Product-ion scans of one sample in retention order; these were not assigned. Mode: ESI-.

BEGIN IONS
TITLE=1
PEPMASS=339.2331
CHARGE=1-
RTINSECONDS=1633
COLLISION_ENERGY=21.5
163.1116 4
339.2330 100
END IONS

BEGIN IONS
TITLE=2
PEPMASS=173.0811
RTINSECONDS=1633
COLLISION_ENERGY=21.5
59.0122 9
71.0123 3
99.9244 4
111.0802 56
115.9189 4
116.9268 3
127.1114 5
128.9373 2
129.0543 3
129.0909 6
129.8781 21
173.0810 100
END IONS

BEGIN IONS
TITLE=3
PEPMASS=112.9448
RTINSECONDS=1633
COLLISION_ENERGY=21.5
59.0488 2
68.9943 100
END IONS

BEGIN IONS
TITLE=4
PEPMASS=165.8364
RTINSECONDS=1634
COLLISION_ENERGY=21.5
165.8364 100
165.9781 37
166.0133 6
166.0498 26
END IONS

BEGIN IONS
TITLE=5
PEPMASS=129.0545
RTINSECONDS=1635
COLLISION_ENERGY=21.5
61.9868 50
85.0280 100
99.9245 24
101.0230 32
129.0548 40
END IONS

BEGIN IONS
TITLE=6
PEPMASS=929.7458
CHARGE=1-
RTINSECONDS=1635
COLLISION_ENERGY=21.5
132.9126 84
327.0244 76
454.7730 90
488.1355 88
497.5146 89
558.6462 100
575.0880 96
END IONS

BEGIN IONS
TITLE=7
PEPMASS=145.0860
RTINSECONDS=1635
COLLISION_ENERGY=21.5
69.9757 1
83.0487 15
99.0802 7
99.9246 4
100.9322 37
101.0594 17
101.9322 4
102.0347 2
115.9194 100
116.9196 12
116.9274 5
145.0863 13
END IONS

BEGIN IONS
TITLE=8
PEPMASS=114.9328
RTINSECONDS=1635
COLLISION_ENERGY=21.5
63.9657 4
68.9943 55
69.9975 4
97.9299 13
99.9243 43
114.9327 100
END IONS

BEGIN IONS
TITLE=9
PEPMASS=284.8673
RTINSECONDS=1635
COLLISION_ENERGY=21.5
54.9872 4
97.8635 4
112.9845 14
158.8898 9
163.8714 4
184.8394 4
223.0280 16
239.0592 5
252.8771 100
END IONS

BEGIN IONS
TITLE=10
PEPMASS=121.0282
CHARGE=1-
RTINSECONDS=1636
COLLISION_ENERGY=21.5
53.0222 2
71.1025 12
94.0281 5
121.0282 100
END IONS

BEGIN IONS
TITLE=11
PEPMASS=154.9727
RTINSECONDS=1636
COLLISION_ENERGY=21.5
58.9900 14
60.9856 26
68.9943 20
83.0488 1
101.0372 2
110.9831 1
111.0440 1
111.0802 2
112.9843 100
154.9727 3
END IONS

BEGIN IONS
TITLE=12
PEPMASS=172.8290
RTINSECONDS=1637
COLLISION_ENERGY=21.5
59.0123 4
111.0802 34
112.9843 4
127.1115 2
128.8803 4
129.0545 3
129.0908 4
129.8783 9
144.9335 2
156.8939 4
172.8298 100
END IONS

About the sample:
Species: Solanum lycopersicum
Acquired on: Thermo Q Exactive Plus Orbitrap
Preparation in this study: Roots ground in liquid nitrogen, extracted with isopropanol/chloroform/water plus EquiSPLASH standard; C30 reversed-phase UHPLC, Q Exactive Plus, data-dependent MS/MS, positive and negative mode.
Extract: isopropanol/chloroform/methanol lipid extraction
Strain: Moneymaker
Material: roots
Method: C30 reversed phase, negative mode
Treatment: hypoxia (48 h waterlogging)
Data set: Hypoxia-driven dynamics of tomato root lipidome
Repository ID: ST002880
